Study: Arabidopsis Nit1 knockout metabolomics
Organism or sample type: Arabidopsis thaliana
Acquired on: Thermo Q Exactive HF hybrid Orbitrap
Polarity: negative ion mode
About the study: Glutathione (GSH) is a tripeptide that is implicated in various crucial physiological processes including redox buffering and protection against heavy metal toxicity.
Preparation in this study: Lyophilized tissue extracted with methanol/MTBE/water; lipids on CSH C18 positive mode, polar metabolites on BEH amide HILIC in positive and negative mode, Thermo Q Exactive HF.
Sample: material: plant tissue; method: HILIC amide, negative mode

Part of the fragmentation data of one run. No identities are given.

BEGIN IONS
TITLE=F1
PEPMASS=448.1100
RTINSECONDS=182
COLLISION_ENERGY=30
61.9870 100
END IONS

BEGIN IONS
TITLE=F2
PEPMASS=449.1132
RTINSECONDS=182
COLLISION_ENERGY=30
61.9870 100
END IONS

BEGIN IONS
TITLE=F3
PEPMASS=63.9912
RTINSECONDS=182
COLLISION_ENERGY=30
63.9913 100
END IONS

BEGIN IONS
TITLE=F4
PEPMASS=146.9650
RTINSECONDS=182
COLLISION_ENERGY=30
61.9870 100
END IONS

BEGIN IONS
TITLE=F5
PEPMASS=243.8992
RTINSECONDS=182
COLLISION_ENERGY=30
61.9870 100
151.9133 2
197.9060 45
215.9202 2
243.8994 48
END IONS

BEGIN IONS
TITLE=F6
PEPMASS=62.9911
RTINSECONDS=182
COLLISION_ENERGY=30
62.9841 100
62.9910 31
END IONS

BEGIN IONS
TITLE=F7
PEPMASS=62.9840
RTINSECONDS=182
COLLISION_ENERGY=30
62.9841 100
62.9911 32
END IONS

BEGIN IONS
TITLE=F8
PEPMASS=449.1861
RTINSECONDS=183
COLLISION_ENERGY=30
61.9870 100
END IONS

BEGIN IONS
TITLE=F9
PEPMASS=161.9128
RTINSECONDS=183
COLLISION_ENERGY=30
61.9870 7
115.9196 100
161.9128 27
END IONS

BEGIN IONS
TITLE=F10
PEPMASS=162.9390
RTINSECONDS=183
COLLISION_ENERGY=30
61.9870 100
116.9197 9
END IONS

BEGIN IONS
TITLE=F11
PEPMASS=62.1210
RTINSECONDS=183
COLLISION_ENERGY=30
61.9870 100
END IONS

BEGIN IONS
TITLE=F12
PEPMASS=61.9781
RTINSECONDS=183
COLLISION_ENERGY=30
61.9870 100
END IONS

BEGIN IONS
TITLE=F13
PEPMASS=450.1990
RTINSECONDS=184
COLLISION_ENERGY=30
61.9870 100
63.9913 11
END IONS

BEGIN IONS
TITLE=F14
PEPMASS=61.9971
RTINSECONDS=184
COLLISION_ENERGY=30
61.9870 100
END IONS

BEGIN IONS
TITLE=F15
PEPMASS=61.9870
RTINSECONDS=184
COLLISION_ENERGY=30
61.9870 100
END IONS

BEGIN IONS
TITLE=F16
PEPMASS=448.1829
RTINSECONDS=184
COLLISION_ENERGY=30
61.9870 100
END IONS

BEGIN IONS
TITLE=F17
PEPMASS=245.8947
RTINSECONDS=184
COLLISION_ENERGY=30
61.9870 100
199.9013 40
245.8948 42
END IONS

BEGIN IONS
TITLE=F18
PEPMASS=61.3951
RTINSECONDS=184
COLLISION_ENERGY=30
61.3953 67
61.5781 16
61.8530 100
END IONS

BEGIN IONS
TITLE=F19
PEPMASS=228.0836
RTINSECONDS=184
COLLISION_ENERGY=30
61.9870 100
END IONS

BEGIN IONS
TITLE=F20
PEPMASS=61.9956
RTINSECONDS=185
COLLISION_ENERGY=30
61.9870 100
END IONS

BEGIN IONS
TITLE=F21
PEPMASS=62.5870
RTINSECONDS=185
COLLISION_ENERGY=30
61.9869 100
62.9839 3
62.9910 1
END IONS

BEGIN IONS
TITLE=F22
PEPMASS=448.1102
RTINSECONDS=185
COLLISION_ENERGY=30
61.9870 100
END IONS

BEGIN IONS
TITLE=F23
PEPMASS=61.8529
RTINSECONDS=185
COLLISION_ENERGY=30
61.9870 100
END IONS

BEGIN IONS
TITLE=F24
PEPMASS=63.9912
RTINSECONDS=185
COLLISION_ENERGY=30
63.9913 100
END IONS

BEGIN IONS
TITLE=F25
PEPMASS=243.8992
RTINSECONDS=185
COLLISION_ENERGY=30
61.9870 100
151.9129 2
197.9060 44
243.8994 41
END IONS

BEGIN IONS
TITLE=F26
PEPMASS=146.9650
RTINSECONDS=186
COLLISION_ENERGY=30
61.9870 100
END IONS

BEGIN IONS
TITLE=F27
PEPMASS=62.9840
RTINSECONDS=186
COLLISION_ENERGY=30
62.9841 100
62.9910 30
END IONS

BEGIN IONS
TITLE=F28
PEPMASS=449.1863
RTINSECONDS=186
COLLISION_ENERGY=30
61.9870 100
END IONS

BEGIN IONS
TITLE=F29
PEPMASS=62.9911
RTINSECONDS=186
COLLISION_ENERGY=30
62.9841 100
62.9911 30
END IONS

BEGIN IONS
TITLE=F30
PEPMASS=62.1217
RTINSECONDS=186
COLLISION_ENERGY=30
61.9870 100
END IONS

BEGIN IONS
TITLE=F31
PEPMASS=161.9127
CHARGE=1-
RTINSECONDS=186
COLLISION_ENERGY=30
61.9871 7
115.9196 100
161.9129 27
END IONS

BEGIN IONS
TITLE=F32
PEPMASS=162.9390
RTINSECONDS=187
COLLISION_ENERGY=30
61.9870 100
116.9197 23
END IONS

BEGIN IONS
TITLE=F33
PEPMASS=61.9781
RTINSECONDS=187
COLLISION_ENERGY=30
61.9870 100
END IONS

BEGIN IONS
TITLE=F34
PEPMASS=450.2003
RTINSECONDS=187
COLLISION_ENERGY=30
61.9870 100
63.9913 6
212.7064 2
END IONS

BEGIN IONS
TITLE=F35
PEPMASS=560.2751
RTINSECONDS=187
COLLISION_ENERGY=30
61.9871 100
228.0837 15
END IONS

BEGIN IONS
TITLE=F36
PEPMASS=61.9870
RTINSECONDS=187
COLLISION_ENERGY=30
61.9870 100
END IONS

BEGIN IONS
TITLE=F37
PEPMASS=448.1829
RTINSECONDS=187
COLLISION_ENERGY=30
61.9871 100
END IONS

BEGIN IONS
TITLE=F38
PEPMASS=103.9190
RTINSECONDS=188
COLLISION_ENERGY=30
103.9191 100
103.9405 1
END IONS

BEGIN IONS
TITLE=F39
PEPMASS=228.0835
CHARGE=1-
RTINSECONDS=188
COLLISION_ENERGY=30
61.9870 100
END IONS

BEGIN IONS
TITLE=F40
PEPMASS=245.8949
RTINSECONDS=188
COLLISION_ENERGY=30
61.9870 100
199.9012 40
245.8948 38
END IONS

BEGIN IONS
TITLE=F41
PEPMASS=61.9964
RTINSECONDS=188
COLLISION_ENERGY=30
61.9870 100
END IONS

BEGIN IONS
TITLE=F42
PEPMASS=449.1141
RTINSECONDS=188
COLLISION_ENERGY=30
61.9870 100
END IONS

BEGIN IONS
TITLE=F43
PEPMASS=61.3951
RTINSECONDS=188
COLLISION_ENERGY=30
61.3953 100
61.8520 62
END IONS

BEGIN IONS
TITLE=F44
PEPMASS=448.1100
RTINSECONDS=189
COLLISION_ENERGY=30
61.9870 100
END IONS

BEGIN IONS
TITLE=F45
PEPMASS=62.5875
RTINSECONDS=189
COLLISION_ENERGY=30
61.9869 100
62.9839 4
62.9910 1
END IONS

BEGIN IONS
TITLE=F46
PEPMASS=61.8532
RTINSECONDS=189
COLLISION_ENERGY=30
61.9870 100
END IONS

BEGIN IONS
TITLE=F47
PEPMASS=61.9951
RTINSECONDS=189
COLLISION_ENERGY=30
61.9870 100
END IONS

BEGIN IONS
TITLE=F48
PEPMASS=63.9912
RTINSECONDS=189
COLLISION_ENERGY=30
63.9913 100
END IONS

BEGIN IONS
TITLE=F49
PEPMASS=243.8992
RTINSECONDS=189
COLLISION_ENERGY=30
61.9870 100
151.9136 2
197.9060 46
243.8994 54
END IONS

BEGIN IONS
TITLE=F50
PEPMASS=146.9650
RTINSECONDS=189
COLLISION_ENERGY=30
61.9871 100
END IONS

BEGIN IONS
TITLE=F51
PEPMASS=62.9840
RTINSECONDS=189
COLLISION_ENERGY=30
62.9841 100
62.9910 31
END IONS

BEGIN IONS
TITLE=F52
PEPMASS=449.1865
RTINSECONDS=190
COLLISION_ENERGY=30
61.9870 100
END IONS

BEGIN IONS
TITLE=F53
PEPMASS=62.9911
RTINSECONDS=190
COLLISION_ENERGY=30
62.9841 100
62.9911 30
END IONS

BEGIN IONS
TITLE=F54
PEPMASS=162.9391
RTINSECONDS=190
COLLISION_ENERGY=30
61.9870 100
116.9197 9
END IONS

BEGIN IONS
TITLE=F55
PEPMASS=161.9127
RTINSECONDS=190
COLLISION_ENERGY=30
61.9870 6
115.9196 100
161.9128 33
END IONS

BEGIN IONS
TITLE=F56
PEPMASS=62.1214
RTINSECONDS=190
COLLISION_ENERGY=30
61.9870 100
END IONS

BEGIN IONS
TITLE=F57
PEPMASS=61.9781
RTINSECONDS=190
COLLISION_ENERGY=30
61.9870 100
END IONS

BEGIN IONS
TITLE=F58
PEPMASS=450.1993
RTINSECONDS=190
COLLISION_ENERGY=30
61.9870 100
63.9913 4
END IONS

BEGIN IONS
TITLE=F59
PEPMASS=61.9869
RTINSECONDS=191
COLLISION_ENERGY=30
61.9870 100
END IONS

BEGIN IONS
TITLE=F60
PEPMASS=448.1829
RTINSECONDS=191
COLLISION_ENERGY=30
61.9870 100
END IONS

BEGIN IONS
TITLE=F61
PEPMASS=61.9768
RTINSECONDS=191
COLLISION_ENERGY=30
61.9870 100
END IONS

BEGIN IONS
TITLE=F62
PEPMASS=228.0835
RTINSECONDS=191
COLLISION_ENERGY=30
61.9870 100
END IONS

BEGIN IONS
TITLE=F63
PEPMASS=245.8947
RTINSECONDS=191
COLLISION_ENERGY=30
61.9870 100
153.9078 2
199.9013 38
245.8948 37
END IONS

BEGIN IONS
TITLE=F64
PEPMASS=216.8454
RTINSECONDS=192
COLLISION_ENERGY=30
51.6659 24
53.4765 26
85.0281 100
95.6015 25
124.8905 32
167.4905 24
188.8944 45
END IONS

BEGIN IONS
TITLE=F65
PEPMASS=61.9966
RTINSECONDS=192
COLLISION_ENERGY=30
61.9870 100
END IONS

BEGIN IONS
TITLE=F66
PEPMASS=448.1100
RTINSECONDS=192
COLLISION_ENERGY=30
61.9870 100
END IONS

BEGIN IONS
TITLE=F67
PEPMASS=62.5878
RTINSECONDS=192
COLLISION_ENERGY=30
61.9869 100
62.9840 4
62.9911 1
END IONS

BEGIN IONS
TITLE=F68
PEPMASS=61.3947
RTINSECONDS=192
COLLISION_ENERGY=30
61.3926 19
61.3964 65
61.8528 100
END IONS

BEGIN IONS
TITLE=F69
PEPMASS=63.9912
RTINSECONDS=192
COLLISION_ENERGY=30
63.9913 100
END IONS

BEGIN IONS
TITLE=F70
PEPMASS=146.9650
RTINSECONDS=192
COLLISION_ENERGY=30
61.9870 100
END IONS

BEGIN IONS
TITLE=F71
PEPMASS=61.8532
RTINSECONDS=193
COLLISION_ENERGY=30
61.9870 100
END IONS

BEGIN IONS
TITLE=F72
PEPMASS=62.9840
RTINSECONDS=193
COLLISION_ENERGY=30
62.9841 100
62.9909 30
END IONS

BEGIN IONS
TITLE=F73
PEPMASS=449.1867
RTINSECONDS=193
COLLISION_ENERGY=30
61.9870 100
END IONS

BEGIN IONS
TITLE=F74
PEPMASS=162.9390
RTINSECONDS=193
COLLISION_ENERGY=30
61.9870 100
116.9197 8
END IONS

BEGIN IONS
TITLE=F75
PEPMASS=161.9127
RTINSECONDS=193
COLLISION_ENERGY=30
61.9870 6
115.9195 100
161.9128 25
END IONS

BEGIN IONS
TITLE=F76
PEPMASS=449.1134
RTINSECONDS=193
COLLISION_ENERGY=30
61.9870 100
END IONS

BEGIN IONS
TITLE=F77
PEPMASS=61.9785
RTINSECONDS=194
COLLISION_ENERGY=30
61.9870 100
END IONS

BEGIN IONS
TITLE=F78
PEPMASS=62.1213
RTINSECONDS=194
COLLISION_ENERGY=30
61.9870 100
END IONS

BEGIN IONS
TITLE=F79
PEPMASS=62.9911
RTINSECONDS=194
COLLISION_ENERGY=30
62.9841 100
62.9909 30
END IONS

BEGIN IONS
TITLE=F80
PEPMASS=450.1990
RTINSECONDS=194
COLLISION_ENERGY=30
61.9870 100
63.9913 5
END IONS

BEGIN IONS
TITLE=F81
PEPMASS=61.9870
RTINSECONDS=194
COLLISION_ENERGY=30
61.9870 100
END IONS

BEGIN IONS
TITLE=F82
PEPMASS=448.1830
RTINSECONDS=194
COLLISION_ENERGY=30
61.9870 100
END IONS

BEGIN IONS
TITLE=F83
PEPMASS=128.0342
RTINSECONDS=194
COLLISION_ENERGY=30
70.1380 1
71.2637 1
128.0343 100
END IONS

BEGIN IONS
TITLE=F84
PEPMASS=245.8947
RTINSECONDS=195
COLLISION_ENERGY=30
61.9870 100
153.9079 2
199.9013 40
245.8949 34
END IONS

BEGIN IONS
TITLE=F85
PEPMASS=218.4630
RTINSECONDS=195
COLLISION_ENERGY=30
71.0126 10
71.0491 3
88.0392 100
146.0814 54
END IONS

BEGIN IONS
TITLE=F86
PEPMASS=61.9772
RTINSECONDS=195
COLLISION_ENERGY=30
61.9870 100
END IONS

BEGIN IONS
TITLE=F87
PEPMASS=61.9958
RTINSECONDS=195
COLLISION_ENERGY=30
61.9870 100
END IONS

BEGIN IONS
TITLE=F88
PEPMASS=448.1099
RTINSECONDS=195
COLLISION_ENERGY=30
61.9870 100
END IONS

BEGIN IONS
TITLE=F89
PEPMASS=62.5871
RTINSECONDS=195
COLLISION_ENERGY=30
61.9869 100
62.9839 4
62.9910 1
END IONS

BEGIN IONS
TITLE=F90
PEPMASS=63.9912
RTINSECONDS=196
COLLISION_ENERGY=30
63.9913 100
END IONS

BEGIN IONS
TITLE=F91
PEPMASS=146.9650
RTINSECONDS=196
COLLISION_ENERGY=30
61.9871 100
END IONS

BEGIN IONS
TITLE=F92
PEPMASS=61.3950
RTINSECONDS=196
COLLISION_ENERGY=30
61.3953 100
61.5886 14
61.7236 12
61.8521 61
END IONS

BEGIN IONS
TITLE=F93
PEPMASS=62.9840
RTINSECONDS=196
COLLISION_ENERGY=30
62.9841 100
62.9910 30
END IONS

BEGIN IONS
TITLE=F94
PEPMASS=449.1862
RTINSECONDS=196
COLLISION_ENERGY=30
61.9870 100
END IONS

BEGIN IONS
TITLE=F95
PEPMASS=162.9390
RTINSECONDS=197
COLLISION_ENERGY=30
61.9870 100
116.9197 6
END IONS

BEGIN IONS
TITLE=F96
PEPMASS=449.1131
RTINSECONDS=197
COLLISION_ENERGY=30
61.9870 100
END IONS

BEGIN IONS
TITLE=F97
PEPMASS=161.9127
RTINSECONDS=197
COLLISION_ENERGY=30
61.9870 6
115.9196 100
161.9128 30
END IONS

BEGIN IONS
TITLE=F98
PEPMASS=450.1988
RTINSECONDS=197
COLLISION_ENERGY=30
61.9870 100
63.9913 4
END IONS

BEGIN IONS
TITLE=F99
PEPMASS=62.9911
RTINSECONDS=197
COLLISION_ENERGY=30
62.9841 100
62.9909 29
END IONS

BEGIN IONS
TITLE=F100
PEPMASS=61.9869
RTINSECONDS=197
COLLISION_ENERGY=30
61.9870 100
END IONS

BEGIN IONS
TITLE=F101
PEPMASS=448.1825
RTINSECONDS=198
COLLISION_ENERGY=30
61.9871 100
END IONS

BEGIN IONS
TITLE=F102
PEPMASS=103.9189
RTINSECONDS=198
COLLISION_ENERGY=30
103.9191 100
103.9403 1
END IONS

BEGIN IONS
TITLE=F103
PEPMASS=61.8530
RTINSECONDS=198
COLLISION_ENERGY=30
61.9870 100
END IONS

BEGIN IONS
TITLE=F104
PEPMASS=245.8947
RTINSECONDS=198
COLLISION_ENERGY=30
61.9870 100
199.9013 43
245.8948 49
END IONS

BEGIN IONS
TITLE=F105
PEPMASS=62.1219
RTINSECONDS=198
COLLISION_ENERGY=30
61.9870 100
END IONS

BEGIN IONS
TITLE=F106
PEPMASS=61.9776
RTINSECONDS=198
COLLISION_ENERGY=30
61.9870 100
END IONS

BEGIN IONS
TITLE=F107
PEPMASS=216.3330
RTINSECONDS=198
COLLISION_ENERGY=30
77.8761 57
124.8901 92
182.0991 59
188.8942 100
END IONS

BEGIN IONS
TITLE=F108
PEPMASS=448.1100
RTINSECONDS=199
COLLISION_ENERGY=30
61.9870 100
END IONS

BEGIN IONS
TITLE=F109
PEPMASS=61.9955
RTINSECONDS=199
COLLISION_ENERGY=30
61.9870 100
END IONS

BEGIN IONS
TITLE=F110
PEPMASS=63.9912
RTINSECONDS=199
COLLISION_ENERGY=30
63.9913 100
END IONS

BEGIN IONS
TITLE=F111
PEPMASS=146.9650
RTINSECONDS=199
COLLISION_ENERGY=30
61.9870 100
END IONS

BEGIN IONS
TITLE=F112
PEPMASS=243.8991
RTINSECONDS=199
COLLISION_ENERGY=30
61.9870 100
151.9131 3
197.9061 44
243.8995 45
END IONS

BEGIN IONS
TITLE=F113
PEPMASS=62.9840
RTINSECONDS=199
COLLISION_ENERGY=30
62.9841 100
62.9910 31
END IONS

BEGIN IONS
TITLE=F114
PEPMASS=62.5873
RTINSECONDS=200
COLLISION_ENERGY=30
61.9869 100
62.9839 3
62.9910 1
END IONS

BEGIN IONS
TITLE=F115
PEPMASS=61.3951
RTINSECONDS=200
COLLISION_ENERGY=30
61.3951 100
61.5782 23
61.5904 23
61.8522 98
END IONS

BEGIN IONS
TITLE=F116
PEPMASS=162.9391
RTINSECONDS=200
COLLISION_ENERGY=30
61.9870 100
116.9198 5
END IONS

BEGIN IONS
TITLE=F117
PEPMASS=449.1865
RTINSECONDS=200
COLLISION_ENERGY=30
61.9870 100
END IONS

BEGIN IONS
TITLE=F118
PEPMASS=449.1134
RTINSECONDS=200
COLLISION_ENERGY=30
61.9870 100
62.9841 2
END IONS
